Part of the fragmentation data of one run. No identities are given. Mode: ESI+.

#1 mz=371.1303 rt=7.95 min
83.060 : 4; 98.071 : 16; 110.071 : 57; 126.103 : 25; 127.098 : 10; 371.130 : 100

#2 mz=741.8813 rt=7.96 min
86.097 : 56; 292.881 : 26; 294.879 : 27; 335.959 : 13; 337.958 : 20; 348.969 : 13; 379.002 : 100; 380.005 : 14; 381.000 : 100; 382.004 : 11; 382.998 : 13; 404.944 : 11; 404.981 : 37; 406.942 : 12; 406.979 : 39; 431.994 : 11; 433.991 : 10; 741.879 : 75

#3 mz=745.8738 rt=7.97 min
86.096 : 30; 292.881 : 7; 294.879 : 19; 296.878 : 7; 337.957 : 4; 350.965 : 7; 379.002 : 27; 380.005 : 5; 381.000 : 60; 382.003 : 10; 382.998 : 24; 404.981 : 10; 406.979 : 22; 407.982 : 4; 408.977 : 9; 433.991 : 6; 743.875 : 63; 745.872 : 100

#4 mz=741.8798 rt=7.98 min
86.097 : 44; 292.880 : 26; 294.879 : 25; 337.958 : 9; 348.968 : 13; 350.965 : 12; 379.002 : 93; 380.006 : 13; 380.999 : 100; 382.004 : 10; 382.997 : 17; 404.981 : 36; 406.943 : 8; 406.979 : 36; 408.979 : 7; 431.991 : 11; 433.989 : 10; 741.877 : 71

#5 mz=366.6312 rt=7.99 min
98.072 : 13; 110.071 : 56; 111.074 : 3; 127.098 : 8; 137.082 : 2; 293.895 : 2; 364.131 : 31; 365.130 : 100

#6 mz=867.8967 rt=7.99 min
98.072 : 2; 110.071 : 100; 111.075 : 5; 127.098 : 5; 153.077 : 6; 404.946 : 3; 406.942 : 5; 408.939 : 2; 459.962 : 2; 461.959 : 4; 519.019 : 3; 865.898 : 13; 867.896 : 21

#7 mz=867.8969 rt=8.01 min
98.072 : 3; 110.071 : 100; 111.075 : 7; 127.098 : 7; 153.077 : 7; 404.944 : 3; 406.940 : 5; 408.940 : 3; 461.960 : 5; 519.017 : 4; 521.016 : 3; 865.898 : 13; 867.897 : 20

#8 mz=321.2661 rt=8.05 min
98.072 : 5; 110.071 : 100; 321.265 : 46

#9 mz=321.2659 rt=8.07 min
98.072 : 4; 110.071 : 100; 111.075 : 6; 321.265 : 53

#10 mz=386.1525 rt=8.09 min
86.096 : 3; 98.072 : 13; 109.063 : 4; 110.071 : 71; 111.074 : 5; 122.071 : 8; 127.098 : 3; 371.129 : 4; 384.146 : 8; 384.396 : 5; 386.153 : 100

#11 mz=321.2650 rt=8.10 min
98.071 : 4; 110.071 : 100; 111.074 : 5; 321.265 : 50

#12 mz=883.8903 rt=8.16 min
98.071 : 3; 110.071 : 100; 111.074 : 5; 127.098 : 5; 153.077 : 7; 294.879 : 3; 420.938 : 3; 422.937 : 5; 424.935 : 2; 461.959 : 4; 517.017 : 3; 519.017 : 7; 521.015 : 3; 543.000 : 2; 544.994 : 4; 881.891 : 15; 883.888 : 20

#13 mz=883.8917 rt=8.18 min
98.071 : 3; 109.064 : 4; 110.071 : 100; 111.074 : 5; 127.098 : 6; 153.077 : 7; 294.878 : 3; 420.940 : 3; 422.938 : 5; 461.958 : 4; 517.023 : 2; 519.017 : 6; 544.997 : 4; 881.891 : 15; 883.889 : 23

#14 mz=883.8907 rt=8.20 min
98.072 : 2; 109.063 : 3; 110.071 : 100; 111.074 : 6; 127.098 : 6; 153.077 : 7; 294.879 : 2; 422.938 : 5; 461.960 : 3; 517.020 : 3; 519.018 : 6; 521.015 : 2; 544.996 : 4; 881.891 : 11; 883.890 : 15

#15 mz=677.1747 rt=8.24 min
112.075 : 9; 155.118 : 6; 224.201 : 100; 225.204 : 11; 675.175 : 15; 677.173 : 36

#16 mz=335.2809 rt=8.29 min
110.071 : 100; 111.075 : 5; 335.280 : 86

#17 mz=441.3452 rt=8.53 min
82.066 : 3; 100.076 : 4; 125.071 : 4; 128.070 : 11; 142.097 : 3; 145.097 : 6; 268.264 : 100; 269.267 : 17; 441.344 : 54

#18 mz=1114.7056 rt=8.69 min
278.884 : 10; 292.881 : 48; 294.879 : 100; 296.877 : 42; 319.875 : 14; 405.911 : 13; 416.908 : 10; 418.906 : 23; 420.905 : 10; 436.935 : 47; 438.932 : 97; 439.936 : 13; 440.931 : 42; 443.919 : 10; 445.917 : 21; 775.811 : 12; 800.823 : 11; 802.821 : 17

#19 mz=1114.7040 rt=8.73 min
278.883 : 11; 292.881 : 46; 294.879 : 100; 296.876 : 41; 319.874 : 16; 405.911 : 13; 416.908 : 10; 418.907 : 21; 436.934 : 44; 437.937 : 10; 438.932 : 98; 439.935 : 16; 440.931 : 42; 443.919 : 10; 445.918 : 22; 775.810 : 13; 800.823 : 10; 802.821 : 15

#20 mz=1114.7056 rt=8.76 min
276.973 : 10; 292.881 : 48; 294.879 : 100; 296.877 : 39; 319.875 : 12; 392.925 : 10; 405.912 : 12; 416.909 : 10; 418.907 : 22; 436.934 : 43; 438.932 : 96; 439.936 : 12; 440.931 : 38; 445.917 : 23; 775.810 : 12; 800.822 : 10; 802.822 : 16; 804.820 : 10

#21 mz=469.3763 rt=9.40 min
82.065 : 11; 100.076 : 8; 104.107 : 8; 125.071 : 8; 128.070 : 29; 142.097 : 9; 145.097 : 13; 171.077 : 8; 188.103 : 5; 296.295 : 5; 469.375 : 100

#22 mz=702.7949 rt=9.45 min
84.044 : 28; 171.951 : 21; 173.950 : 22; 240.974 : 24; 242.972 : 20; 278.866 : 16; 280.864 : 44; 292.881 : 44; 294.879 : 100; 296.877 : 43; 319.875 : 22; 332.858 : 34; 334.856 : 14; 363.899 : 31; 389.916 : 23; 420.940 : 24; 422.937 : 76; 424.936 : 37

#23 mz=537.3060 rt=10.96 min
184.073 : 11; 198.975 : 7; 200.974 : 5; 244.033 : 6; 246.031 : 8; 294.279 : 100; 295.282 : 20; 301.091 : 8; 303.089 : 6; 534.394 : 5; 537.305 : 63

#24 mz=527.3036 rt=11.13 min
86.096 : 9; 184.073 : 27; 198.974 : 7; 200.973 : 6; 244.033 : 7; 246.030 : 7; 282.279 : 100; 283.282 : 18; 301.090 : 9; 303.089 : 11; 524.369 : 7; 525.304 : 67; 527.303 : 77

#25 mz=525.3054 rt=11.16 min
86.097 : 4; 184.073 : 17; 198.975 : 5; 200.973 : 4; 244.033 : 8; 246.031 : 9; 282.279 : 100; 283.282 : 18; 301.091 : 8; 303.089 : 6; 525.304 : 51

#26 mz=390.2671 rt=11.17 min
95.060 : 3; 96.056 : 6; 110.071 : 11; 112.087 : 3; 124.086 : 100; 125.090 : 3; 126.022 : 8; 141.113 : 21; 390.267 : 3

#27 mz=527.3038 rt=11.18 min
86.096 : 2; 184.073 : 8; 198.975 : 5; 200.973 : 5; 244.033 : 7; 246.031 : 7; 282.279 : 100; 283.282 : 20; 284.286 : 2; 301.091 : 6; 303.089 : 7; 524.371 : 2; 525.305 : 50; 527.303 : 47

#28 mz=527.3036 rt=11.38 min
95.085 : 2; 104.106 : 4; 184.073 : 8; 198.974 : 6; 200.973 : 6; 244.033 : 6; 246.030 : 7; 282.279 : 100; 283.282 : 19; 301.091 : 6; 303.088 : 7; 524.371 : 3; 525.304 : 43; 527.302 : 44

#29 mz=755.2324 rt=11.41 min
98.071 : 4; 110.071 : 100; 111.074 : 5; 127.098 : 5; 153.077 : 18; 184.073 : 5; 282.278 : 5; 294.279 : 87; 295.282 : 19; 308.293 : 3; 459.962 : 8; 461.959 : 17; 463.957 : 8; 753.233 : 19; 755.231 : 41

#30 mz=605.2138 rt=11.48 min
86.096 : 15; 380.998 : 5; 603.215 : 48; 605.213 : 100

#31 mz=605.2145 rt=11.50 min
86.096 : 22; 270.047 : 2; 272.047 : 2; 379.000 : 3; 380.998 : 6; 382.997 : 3; 603.214 : 48; 605.213 : 100

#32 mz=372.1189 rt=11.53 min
98.071 : 7; 110.071 : 100; 111.074 : 7; 127.097 : 4; 259.013 : 10; 260.011 : 24; 261.010 : 13; 282.278 : 11; 372.119 : 57

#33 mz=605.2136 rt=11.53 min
86.096 : 15; 224.990 : 2; 270.047 : 2; 272.046 : 2; 379.001 : 3; 380.998 : 5; 382.998 : 3; 603.216 : 49; 605.213 : 100

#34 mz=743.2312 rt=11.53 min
98.071 : 3; 109.062 : 3; 110.071 : 100; 111.073 : 5; 127.097 : 6; 153.077 : 16; 282.278 : 99; 283.282 : 19; 459.962 : 8; 461.959 : 20; 462.960 : 4; 463.957 : 10; 741.233 : 32; 743.230 : 67

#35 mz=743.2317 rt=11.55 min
110.071 : 97; 111.074 : 5; 127.098 : 5; 153.077 : 15; 282.279 : 100; 283.282 : 18; 459.962 : 10; 460.964 : 2; 461.960 : 19; 462.962 : 3; 463.958 : 9; 519.018 : 3; 741.233 : 23; 743.232 : 50

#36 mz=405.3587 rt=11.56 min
98.071 : 9; 110.071 : 100; 111.074 : 6; 124.086 : 51; 136.042 : 7; 141.114 : 9; 182.048 : 33; 405.358 : 84

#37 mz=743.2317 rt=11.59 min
98.071 : 2; 110.071 : 96; 111.074 : 5; 127.097 : 5; 153.077 : 16; 282.279 : 100; 283.283 : 18; 459.962 : 10; 461.959 : 22; 462.962 : 3; 463.959 : 10; 519.017 : 3; 741.233 : 32; 743.231 : 68

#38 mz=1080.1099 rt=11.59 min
98.071 : 28; 109.063 : 4; 110.071 : 100; 111.074 : 5; 125.082 : 7; 127.097 : 77; 128.100 : 4; 137.082 : 9; 374.934 : 4; 376.930 : 8; 422.937 : 4; 658.179 : 3; 741.216 : 6; 743.217 : 3; 1076.114 : 5; 1077.116 : 3; 1078.112 : 30; 1080.111 : 48

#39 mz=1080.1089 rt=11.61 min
98.071 : 30; 109.063 : 4; 110.071 : 100; 111.074 : 5; 125.082 : 8; 127.097 : 78; 128.100 : 4; 137.082 : 9; 374.934 : 3; 376.932 : 7; 422.937 : 4; 658.180 : 3; 715.237 : 3; 739.219 : 3; 741.217 : 6; 1076.114 : 4; 1078.112 : 27; 1080.110 : 42

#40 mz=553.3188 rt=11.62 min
200.973 : 5; 244.033 : 8; 246.031 : 7; 301.091 : 9; 303.089 : 9; 308.294 : 100; 309.298 : 22; 551.321 : 57; 553.319 : 57

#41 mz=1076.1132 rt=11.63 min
98.071 : 26; 109.063 : 3; 110.071 : 100; 111.074 : 4; 125.082 : 8; 127.097 : 77; 128.100 : 3; 137.082 : 9; 374.934 : 5; 376.932 : 6; 420.939 : 3; 422.937 : 4; 531.017 : 2; 658.179 : 3; 715.237 : 3; 739.218 : 5; 741.217 : 6; 1076.113 : 13

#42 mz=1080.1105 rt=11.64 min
98.071 : 30; 109.063 : 4; 110.071 : 100; 111.074 : 6; 125.082 : 7; 127.098 : 78; 128.100 : 4; 137.082 : 10; 374.934 : 3; 376.932 : 6; 422.937 : 4; 531.017 : 3; 658.180 : 4; 715.238 : 3; 741.216 : 7; 1076.115 : 4; 1078.111 : 28; 1080.110 : 44

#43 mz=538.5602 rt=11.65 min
98.071 : 27; 104.107 : 29; 110.071 : 100; 127.097 : 32; 184.073 : 42; 240.973 : 11; 242.973 : 10; 289.856 : 7; 291.856 : 10; 292.881 : 48; 294.878 : 90; 295.883 : 8; 296.877 : 34; 319.875 : 7; 321.890 : 7; 524.047 : 8; 536.371 : 28; 538.560 : 9

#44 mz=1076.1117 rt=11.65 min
98.071 : 25; 109.063 : 3; 110.071 : 100; 111.074 : 3; 125.082 : 7; 127.097 : 77; 128.100 : 3; 137.082 : 9; 374.933 : 5; 376.932 : 6; 420.940 : 3; 422.938 : 3; 531.017 : 3; 656.179 : 3; 658.180 : 4; 739.218 : 4; 741.217 : 5; 1076.114 : 12

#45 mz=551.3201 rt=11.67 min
110.070 : 6; 198.976 : 5; 200.971 : 6; 236.149 : 18; 244.032 : 10; 246.030 : 10; 301.092 : 7; 303.088 : 7; 308.294 : 100; 309.298 : 19; 551.320 : 54

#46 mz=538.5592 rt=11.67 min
98.071 : 27; 104.107 : 19; 110.071 : 100; 127.097 : 28; 184.073 : 34; 240.973 : 10; 242.970 : 9; 291.855 : 10; 292.880 : 46; 294.879 : 86; 296.294 : 8; 296.877 : 28; 308.295 : 9; 321.888 : 6; 376.930 : 5; 524.049 : 7; 536.369 : 18; 538.560 : 7

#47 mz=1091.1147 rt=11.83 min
95.060 : 26; 110.071 : 14; 112.086 : 100; 113.089 : 5; 122.070 : 5; 124.086 : 6; 127.097 : 9; 141.112 : 7; 151.097 : 3; 294.878 : 3; 374.933 : 4; 376.931 : 8; 422.937 : 4; 514.008 : 3; 516.006 : 7; 518.005 : 3; 1089.116 : 8; 1091.115 : 15

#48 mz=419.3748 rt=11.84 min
96.056 : 6; 124.087 : 100; 125.090 : 7; 141.113 : 16; 419.374 : 98

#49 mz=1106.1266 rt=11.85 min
98.071 : 28; 109.063 : 4; 110.071 : 100; 111.074 : 6; 125.082 : 8; 127.097 : 83; 128.100 : 4; 137.082 : 9; 374.934 : 4; 376.931 : 7; 422.937 : 4; 684.194 : 4; 765.234 : 3; 767.232 : 8; 1102.128 : 7; 1103.132 : 4; 1104.126 : 41; 1106.125 : 64

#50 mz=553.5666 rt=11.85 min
98.071 : 28; 110.071 : 100; 127.097 : 31; 240.973 : 9; 242.972 : 7; 244.032 : 9; 246.031 : 9; 291.856 : 8; 292.881 : 36; 294.879 : 78; 296.877 : 40; 301.091 : 9; 303.089 : 10; 308.295 : 74; 309.298 : 19; 551.321 : 62; 551.567 : 9; 553.566 : 43

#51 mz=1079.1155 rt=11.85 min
95.060 : 26; 98.071 : 3; 110.071 : 11; 112.087 : 100; 113.089 : 6; 122.071 : 4; 127.097 : 8; 374.934 : 4; 376.932 : 8; 378.931 : 2; 422.938 : 3; 514.009 : 3; 516.007 : 8; 518.005 : 3; 740.221 : 3; 1077.118 : 11; 1079.115 : 18

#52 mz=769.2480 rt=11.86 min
98.071 : 4; 110.071 : 99; 111.074 : 8; 127.097 : 6; 153.076 : 20; 308.294 : 100; 309.298 : 24; 459.962 : 11; 461.958 : 26; 462.960 : 4; 463.957 : 11; 519.016 : 4; 767.248 : 31; 769.247 : 61

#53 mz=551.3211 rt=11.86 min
98.071 : 33; 110.071 : 100; 111.073 : 6; 127.097 : 31; 184.073 : 6; 240.972 : 11; 242.970 : 7; 244.032 : 8; 246.031 : 7; 291.855 : 8; 292.880 : 46; 294.878 : 85; 296.876 : 26; 301.090 : 8; 303.088 : 6; 308.295 : 59; 309.297 : 9; 551.320 : 51

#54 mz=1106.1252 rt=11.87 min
98.071 : 30; 110.071 : 100; 111.074 : 5; 125.082 : 8; 127.097 : 79; 128.100 : 4; 137.082 : 9; 376.932 : 7; 422.937 : 4; 684.194 : 4; 741.252 : 4; 765.233 : 4; 767.232 : 9; 769.230 : 4; 1102.128 : 7; 1103.130 : 4; 1104.126 : 41; 1106.125 : 66

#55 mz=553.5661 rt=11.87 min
98.071 : 29; 110.071 : 100; 127.097 : 31; 137.081 : 6; 240.973 : 8; 242.971 : 9; 291.854 : 7; 292.880 : 39; 294.878 : 80; 295.882 : 6; 296.876 : 36; 308.294 : 36; 309.297 : 9; 321.888 : 7; 537.054 : 6; 551.320 : 29; 551.567 : 7; 553.566 : 46

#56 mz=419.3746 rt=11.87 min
96.055 : 6; 124.086 : 100; 125.089 : 7; 141.113 : 16; 419.374 : 90

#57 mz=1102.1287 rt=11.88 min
98.071 : 27; 109.063 : 3; 110.071 : 100; 111.074 : 4; 125.082 : 7; 127.097 : 79; 128.100 : 4; 137.082 : 9; 374.934 : 5; 376.931 : 6; 420.938 : 3; 422.937 : 4; 684.193 : 4; 765.232 : 6; 767.231 : 7; 1098.125 : 9; 1099.125 : 4; 1102.129 : 17

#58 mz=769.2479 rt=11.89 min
98.071 : 4; 110.071 : 98; 111.074 : 4; 127.097 : 8; 153.076 : 18; 308.294 : 100; 309.298 : 20; 459.962 : 11; 461.959 : 20; 463.956 : 11; 767.249 : 30; 769.246 : 62

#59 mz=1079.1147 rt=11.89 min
95.060 : 26; 98.071 : 3; 110.071 : 14; 112.086 : 100; 113.089 : 5; 122.071 : 4; 127.097 : 10; 374.933 : 4; 376.932 : 7; 378.928 : 3; 422.938 : 4; 514.007 : 4; 516.006 : 7; 518.004 : 3; 740.222 : 3; 1077.115 : 10; 1079.114 : 16

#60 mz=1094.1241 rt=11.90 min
98.071 : 31; 110.071 : 100; 111.074 : 6; 125.082 : 8; 127.097 : 80; 128.100 : 5; 137.082 : 9; 376.931 : 7; 422.937 : 4; 672.193 : 5; 729.251 : 4; 753.233 : 4; 755.231 : 9; 757.229 : 4; 1090.127 : 7; 1091.129 : 5; 1092.125 : 44; 1094.124 : 70

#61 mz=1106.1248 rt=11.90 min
98.071 : 26; 110.071 : 100; 111.074 : 5; 125.082 : 7; 127.097 : 80; 128.100 : 4; 137.081 : 9; 374.933 : 3; 376.931 : 7; 422.937 : 4; 684.193 : 4; 741.251 : 3; 765.232 : 3; 767.231 : 7; 1102.127 : 7; 1103.131 : 4; 1104.125 : 39; 1106.124 : 62

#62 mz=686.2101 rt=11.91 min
98.071 : 33; 110.071 : 100; 111.073 : 5; 127.097 : 45; 128.099 : 2; 137.081 : 7; 305.912 : 4; 307.910 : 9; 309.908 : 4; 459.997 : 2; 461.994 : 5; 463.993 : 3; 684.211 : 23; 686.209 : 48

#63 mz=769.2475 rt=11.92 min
110.071 : 98; 111.074 : 4; 127.097 : 6; 153.076 : 18; 308.294 : 100; 309.297 : 20; 459.959 : 9; 461.959 : 19; 462.961 : 3; 463.957 : 9; 519.016 : 3; 767.248 : 31; 769.246 : 61

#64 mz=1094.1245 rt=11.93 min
98.071 : 32; 109.063 : 4; 110.071 : 100; 111.074 : 5; 125.082 : 9; 127.097 : 79; 128.100 : 5; 137.082 : 10; 376.932 : 6; 422.937 : 4; 672.194 : 4; 753.233 : 4; 755.231 : 10; 757.231 : 4; 1090.128 : 9; 1091.130 : 6; 1092.127 : 54; 1094.125 : 85

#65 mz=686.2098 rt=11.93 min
98.071 : 34; 110.071 : 100; 111.074 : 6; 127.097 : 44; 128.100 : 3; 137.082 : 6; 305.912 : 4; 307.910 : 8; 309.908 : 3; 459.997 : 3; 461.997 : 5; 463.994 : 2; 684.211 : 23; 686.210 : 48

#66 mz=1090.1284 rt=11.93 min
98.071 : 27; 109.063 : 3; 110.071 : 100; 111.074 : 4; 125.082 : 8; 127.097 : 81; 137.082 : 9; 374.933 : 5; 376.931 : 6; 420.939 : 4; 422.937 : 4; 531.017 : 3; 670.196 : 4; 672.193 : 4; 729.252 : 4; 753.233 : 7; 755.232 : 9; 1090.127 : 23

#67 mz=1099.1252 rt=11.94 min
98.071 : 30; 109.063 : 4; 110.071 : 100; 111.074 : 8; 125.082 : 7; 127.097 : 75; 128.100 : 6; 137.081 : 9; 376.932 : 6; 378.929 : 6; 755.231 : 5; 756.234 : 3; 757.230 : 6; 1094.126 : 7; 1095.128 : 45; 1096.124 : 88; 1097.126 : 44; 1099.125 : 12

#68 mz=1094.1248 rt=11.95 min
98.071 : 32; 110.071 : 100; 111.074 : 6; 125.082 : 8; 127.098 : 80; 128.100 : 5; 137.082 : 9; 376.932 : 7; 422.938 : 4; 672.195 : 5; 729.254 : 4; 753.235 : 5; 755.233 : 10; 757.232 : 5; 1090.131 : 9; 1091.134 : 6; 1092.129 : 56; 1094.128 : 90

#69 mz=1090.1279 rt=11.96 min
98.071 : 26; 109.063 : 3; 110.071 : 100; 111.074 : 4; 125.082 : 7; 127.098 : 80; 137.082 : 9; 374.934 : 5; 376.932 : 7; 420.940 : 3; 422.938 : 4; 670.198 : 4; 672.196 : 4; 727.255 : 3; 729.253 : 4; 753.235 : 7; 755.233 : 9; 1090.130 : 23

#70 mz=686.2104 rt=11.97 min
98.071 : 32; 110.071 : 100; 111.074 : 5; 127.098 : 43; 128.100 : 3; 137.082 : 6; 305.913 : 5; 307.911 : 10; 309.908 : 4; 459.997 : 3; 461.997 : 6; 463.997 : 3; 684.213 : 21; 686.211 : 45

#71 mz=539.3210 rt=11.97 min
95.060 : 3; 110.071 : 4; 112.087 : 7; 198.976 : 6; 200.973 : 5; 244.033 : 9; 246.030 : 7; 292.880 : 4; 294.879 : 7; 296.295 : 100; 296.877 : 3; 297.299 : 19; 301.091 : 8; 303.090 : 8; 539.321 : 66

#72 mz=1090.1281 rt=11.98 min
98.071 : 32; 109.063 : 4; 110.071 : 100; 111.074 : 4; 125.082 : 9; 127.097 : 82; 137.082 : 10; 374.934 : 6; 376.932 : 6; 420.939 : 4; 422.937 : 4; 670.197 : 4; 672.195 : 5; 729.253 : 4; 753.233 : 8; 755.232 : 10; 798.238 : 3; 1090.129 : 23

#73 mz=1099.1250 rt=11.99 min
98.071 : 28; 110.071 : 100; 111.074 : 8; 125.082 : 7; 127.097 : 74; 128.100 : 6; 137.082 : 8; 376.932 : 5; 378.930 : 5; 422.937 : 3; 755.231 : 5; 756.235 : 4; 757.231 : 7; 1094.126 : 8; 1095.129 : 49; 1096.125 : 95; 1097.127 : 48; 1099.126 : 13

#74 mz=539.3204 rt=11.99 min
110.072 : 6; 112.086 : 7; 184.073 : 11; 198.975 : 8; 200.973 : 5; 244.033 : 8; 246.032 : 8; 294.879 : 7; 296.295 : 100; 297.297 : 21; 301.091 : 7; 303.090 : 7; 539.320 : 64

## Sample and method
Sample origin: Pseudoceratina (sponge)
Study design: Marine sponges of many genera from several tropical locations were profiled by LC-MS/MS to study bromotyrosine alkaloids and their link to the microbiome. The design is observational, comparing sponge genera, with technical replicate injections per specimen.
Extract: dichloromethane-methanol (1:1)
Setting: Solomon Islands
Material: frozen sponge tissue
Method: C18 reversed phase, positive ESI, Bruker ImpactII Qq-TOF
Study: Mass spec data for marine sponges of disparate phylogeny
